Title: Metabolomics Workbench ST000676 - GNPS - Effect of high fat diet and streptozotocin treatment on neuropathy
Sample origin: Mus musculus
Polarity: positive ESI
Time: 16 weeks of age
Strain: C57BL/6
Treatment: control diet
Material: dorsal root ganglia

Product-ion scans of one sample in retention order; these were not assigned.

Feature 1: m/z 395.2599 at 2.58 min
{"mz": 135.0851, "int": 32}
{"mz": 149.0595, "int": 85}
{"mz": 189.1238, "int": 38}
{"mz": 195.1239, "int": 39}
{"mz": 203.1403, "int": 50}
{"mz": 217.1551, "int": 61}
{"mz": 255.1551, "int": 44}
{"mz": 270.2860, "int": 34}
{"mz": 273.1863, "int": 102}
{"mz": 395.2630, "int": 1000}

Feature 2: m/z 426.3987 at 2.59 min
{"mz": 59.0660, "int": 181}
{"mz": 123.1160, "int": 112}
{"mz": 137.1306, "int": 158}
{"mz": 282.2726, "int": 113}
{"mz": 351.3394, "int": 126}
{"mz": 368.3530, "int": 517}
{"mz": 391.3595, "int": 1000}
{"mz": 409.3283, "int": 341}
{"mz": 409.3633, "int": 132}
{"mz": 409.3849, "int": 512}

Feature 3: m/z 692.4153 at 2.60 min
{"mz": 119.0838, "int": 72}
{"mz": 414.2650, "int": 70}
{"mz": 541.2853, "int": 84}
{"mz": 545.2418, "int": 38}
{"mz": 545.2599, "int": 57}
{"mz": 563.2535, "int": 70}
{"mz": 563.2884, "int": 55}
{"mz": 577.5229, "int": 272}
{"mz": 675.3860, "int": 1000}
{"mz": 692.4111, "int": 835}

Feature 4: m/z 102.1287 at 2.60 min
{"mz": 57.0739, "int": 20}
{"mz": 58.0707, "int": 24}
{"mz": 60.0474, "int": 934}
{"mz": 60.0839, "int": 181}
{"mz": 84.0826, "int": 21}
{"mz": 102.1285, "int": 1000}

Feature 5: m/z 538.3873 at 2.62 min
{"mz": 184.0703, "int": 221}
{"mz": 271.2998, "int": 43}
{"mz": 396.3193, "int": 19}
{"mz": 397.3264, "int": 67}
{"mz": 497.2693, "int": 25}
{"mz": 502.4566, "int": 910}
{"mz": 520.3890, "int": 43}
{"mz": 538.3806, "int": 1000}

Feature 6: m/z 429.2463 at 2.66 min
{"mz": 59.0599, "int": 129}
{"mz": 85.0339, "int": 103}
{"mz": 102.1230, "int": 71}
{"mz": 295.1969, "int": 1000}
{"mz": 309.2036, "int": 197}
{"mz": 311.3031, "int": 74}
{"mz": 312.2963, "int": 148}
{"mz": 326.2906, "int": 101}
{"mz": 369.2386, "int": 81}
{"mz": 383.3267, "int": 219}

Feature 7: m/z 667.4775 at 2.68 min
{"mz": 89.0554, "int": 19}
{"mz": 177.1167, "int": 26}
{"mz": 337.2993, "int": 22}
{"mz": 347.3006, "int": 18}
{"mz": 389.3489, "int": 19}
{"mz": 546.8549, "int": 17}
{"mz": 552.4996, "int": 66}
{"mz": 555.2409, "int": 49}
{"mz": 658.9585, "int": 37}
{"mz": 667.4738, "int": 1000}

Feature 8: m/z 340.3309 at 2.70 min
{"mz": 59.0636, "int": 1000}
{"mz": 102.0916, "int": 70}
{"mz": 107.0814, "int": 74}
{"mz": 109.1000, "int": 70}
{"mz": 149.0950, "int": 88}
{"mz": 282.1849, "int": 85}
{"mz": 282.2777, "int": 121}
{"mz": 322.3344, "int": 155}
{"mz": 322.3517, "int": 293}
{"mz": 323.2944, "int": 293}

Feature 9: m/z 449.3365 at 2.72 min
{"mz": 59.0633, "int": 341}
{"mz": 149.0600, "int": 15}
{"mz": 171.1535, "int": 15}
{"mz": 301.1398, "int": 49}
{"mz": 347.2217, "int": 59}
{"mz": 391.2144, "int": 18}
{"mz": 414.3019, "int": 27}
{"mz": 431.2910, "int": 14}
{"mz": 432.3571, "int": 19}
{"mz": 449.3381, "int": 1000}

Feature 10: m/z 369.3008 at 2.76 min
{"mz": 59.0609, "int": 55}
{"mz": 74.0983, "int": 35}
{"mz": 88.1135, "int": 55}
{"mz": 270.2895, "int": 36}
{"mz": 282.2820, "int": 37}
{"mz": 301.1449, "int": 47}
{"mz": 309.2070, "int": 202}
{"mz": 309.2756, "int": 39}
{"mz": 333.3280, "int": 30}
{"mz": 369.2977, "int": 1000}

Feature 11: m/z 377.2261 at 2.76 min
{"mz": 59.0655, "int": 105}
{"mz": 149.0243, "int": 193}
{"mz": 217.0549, "int": 182}
{"mz": 256.9633, "int": 1000}
{"mz": 261.0410, "int": 317}
{"mz": 335.2067, "int": 97}
{"mz": 342.2934, "int": 98}
{"mz": 342.3074, "int": 147}
{"mz": 342.3229, "int": 98}
{"mz": 360.3209, "int": 200}

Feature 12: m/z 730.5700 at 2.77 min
{"mz": 133.0886, "int": 14}
{"mz": 177.1115, "int": 20}
{"mz": 357.3066, "int": 22}
{"mz": 392.2983, "int": 12}
{"mz": 537.4304, "int": 20}
{"mz": 713.5250, "int": 104}
{"mz": 713.5551, "int": 24}
{"mz": 730.5631, "int": 1000}

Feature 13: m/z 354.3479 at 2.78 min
{"mz": 59.0633, "int": 1000}
{"mz": 83.0890, "int": 27}
{"mz": 103.0761, "int": 37}
{"mz": 296.2918, "int": 108}
{"mz": 319.3004, "int": 46}
{"mz": 336.3281, "int": 94}
{"mz": 336.3507, "int": 31}
{"mz": 336.3718, "int": 31}
{"mz": 337.2243, "int": 43}
{"mz": 337.3090, "int": 105}

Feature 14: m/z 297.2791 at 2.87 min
{"mz": 55.0565, "int": 33}
{"mz": 70.0743, "int": 29}
{"mz": 83.0844, "int": 24}
{"mz": 121.0263, "int": 39}
{"mz": 149.0242, "int": 1000}
{"mz": 150.0261, "int": 874}
{"mz": 205.0874, "int": 84}
{"mz": 206.0895, "int": 255}
{"mz": 256.3023, "int": 26}
{"mz": 280.1608, "int": 386}

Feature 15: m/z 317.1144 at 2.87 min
{"mz": 55.0572, "int": 18}
{"mz": 59.0645, "int": 25}
{"mz": 93.0365, "int": 21}
{"mz": 121.0281, "int": 66}
{"mz": 135.0759, "int": 43}
{"mz": 149.0599, "int": 258}
{"mz": 256.9662, "int": 103}
{"mz": 300.1534, "int": 28}
{"mz": 300.2593, "int": 28}
{"mz": 317.1133, "int": 1000}

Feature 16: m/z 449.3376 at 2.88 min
{"mz": 59.0632, "int": 325}
{"mz": 294.3104, "int": 20}
{"mz": 355.3949, "int": 32}
{"mz": 449.3335, "int": 1000}

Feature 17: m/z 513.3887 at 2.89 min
{"mz": 89.0596, "int": 35}
{"mz": 133.0823, "int": 88}
{"mz": 177.1120, "int": 146}
{"mz": 257.3111, "int": 61}
{"mz": 392.7522, "int": 51}
{"mz": 453.2153, "int": 54}
{"mz": 477.2489, "int": 56}
{"mz": 504.8692, "int": 343}
{"mz": 504.8914, "int": 70}
{"mz": 513.3848, "int": 1000}

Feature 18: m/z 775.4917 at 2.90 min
{"mz": 177.1110, "int": 19}
{"mz": 273.2242, "int": 16}
{"mz": 291.2321, "int": 94}
{"mz": 616.4598, "int": 36}
{"mz": 703.9053, "int": 25}
{"mz": 715.4600, "int": 64}
{"mz": 758.5788, "int": 26}
{"mz": 766.9758, "int": 790}
{"mz": 767.4775, "int": 93}
{"mz": 775.4904, "int": 1000}

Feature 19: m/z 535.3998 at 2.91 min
{"mz": 256.3000, "int": 976}
{"mz": 257.3029, "int": 1000}

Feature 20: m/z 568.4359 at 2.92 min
{"mz": 256.2999, "int": 1000}
{"mz": 257.3054, "int": 26}
{"mz": 301.2720, "int": 33}
{"mz": 447.2181, "int": 30}
{"mz": 449.2416, "int": 42}
{"mz": 508.2719, "int": 24}
{"mz": 510.2928, "int": 130}
{"mz": 550.3893, "int": 23}
{"mz": 551.4482, "int": 64}
{"mz": 568.4294, "int": 191}

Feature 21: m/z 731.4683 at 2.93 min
{"mz": 85.1052, "int": 18}
{"mz": 165.0855, "int": 16}
{"mz": 247.2074, "int": 39}
{"mz": 653.3630, "int": 57}
{"mz": 659.8846, "int": 19}
{"mz": 671.3351, "int": 23}
{"mz": 714.4002, "int": 32}
{"mz": 722.9519, "int": 752}
{"mz": 731.4699, "int": 1000}

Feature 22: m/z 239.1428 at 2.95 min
{"mz": 84.0496, "int": 39}
{"mz": 84.0855, "int": 130}
{"mz": 105.0361, "int": 58}
{"mz": 110.0217, "int": 45}
{"mz": 110.0295, "int": 52}
{"mz": 154.0844, "int": 53}
{"mz": 155.0513, "int": 221}
{"mz": 163.0748, "int": 468}
{"mz": 197.0929, "int": 209}
{"mz": 239.1412, "int": 1000}

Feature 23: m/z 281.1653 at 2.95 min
{"mz": 121.0297, "int": 31}
{"mz": 122.0322, "int": 39}
{"mz": 123.0351, "int": 28}
{"mz": 149.0229, "int": 648}
{"mz": 150.0262, "int": 837}
{"mz": 151.0276, "int": 1000}
{"mz": 205.0847, "int": 40}
{"mz": 206.0865, "int": 85}
{"mz": 207.0908, "int": 199}
{"mz": 281.1659, "int": 276}

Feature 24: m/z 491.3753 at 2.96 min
{"mz": 256.2936, "int": 52}
{"mz": 362.1908, "int": 109}
{"mz": 418.2486, "int": 108}
{"mz": 430.2789, "int": 118}
{"mz": 448.2758, "int": 123}
{"mz": 459.2848, "int": 54}
{"mz": 474.3070, "int": 181}
{"mz": 474.3362, "int": 234}
{"mz": 482.8582, "int": 534}
{"mz": 491.3698, "int": 1000}

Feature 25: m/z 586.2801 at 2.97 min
{"mz": 256.3015, "int": 290}
{"mz": 257.3007, "int": 99}
{"mz": 279.1547, "int": 48}
{"mz": 439.3452, "int": 200}
{"mz": 445.3180, "int": 60}
{"mz": 525.2231, "int": 1000}
{"mz": 526.2486, "int": 721}
{"mz": 551.2532, "int": 89}
{"mz": 569.3575, "int": 91}
{"mz": 586.2811, "int": 972}

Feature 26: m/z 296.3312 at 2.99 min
{"mz": 121.0279, "int": 36}
{"mz": 149.0231, "int": 1000}
{"mz": 205.0850, "int": 175}
{"mz": 279.1588, "int": 214}
{"mz": 296.3307, "int": 208}

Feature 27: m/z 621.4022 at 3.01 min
{"mz": 209.1141, "int": 41}
{"mz": 247.2142, "int": 60}
{"mz": 283.1741, "int": 62}
{"mz": 291.2332, "int": 42}
{"mz": 335.2536, "int": 41}
{"mz": 536.3105, "int": 57}
{"mz": 549.8113, "int": 67}
{"mz": 612.8871, "int": 1000}
{"mz": 613.3908, "int": 101}
{"mz": 621.4058, "int": 827}

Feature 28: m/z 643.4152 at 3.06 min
{"mz": 124.9997, "int": 25}
{"mz": 247.2067, "int": 27}
{"mz": 256.2985, "int": 67}
{"mz": 257.3033, "int": 87}
{"mz": 291.2357, "int": 56}
{"mz": 563.3007, "int": 25}
{"mz": 571.8190, "int": 54}
{"mz": 634.9048, "int": 1000}
{"mz": 635.4208, "int": 44}
{"mz": 643.4180, "int": 814}

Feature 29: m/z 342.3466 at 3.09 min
{"mz": 59.0631, "int": 165}
{"mz": 284.2969, "int": 20}
{"mz": 301.1416, "int": 1000}
{"mz": 324.3307, "int": 21}
{"mz": 324.3635, "int": 112}
{"mz": 325.2738, "int": 30}
{"mz": 325.3066, "int": 68}

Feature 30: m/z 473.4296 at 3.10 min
{"mz": 59.0627, "int": 785}
{"mz": 88.1140, "int": 1000}
{"mz": 175.1238, "int": 163}
{"mz": 309.2095, "int": 144}
{"mz": 309.2244, "int": 144}
{"mz": 413.2500, "int": 375}
{"mz": 415.2706, "int": 334}
{"mz": 473.4330, "int": 872}
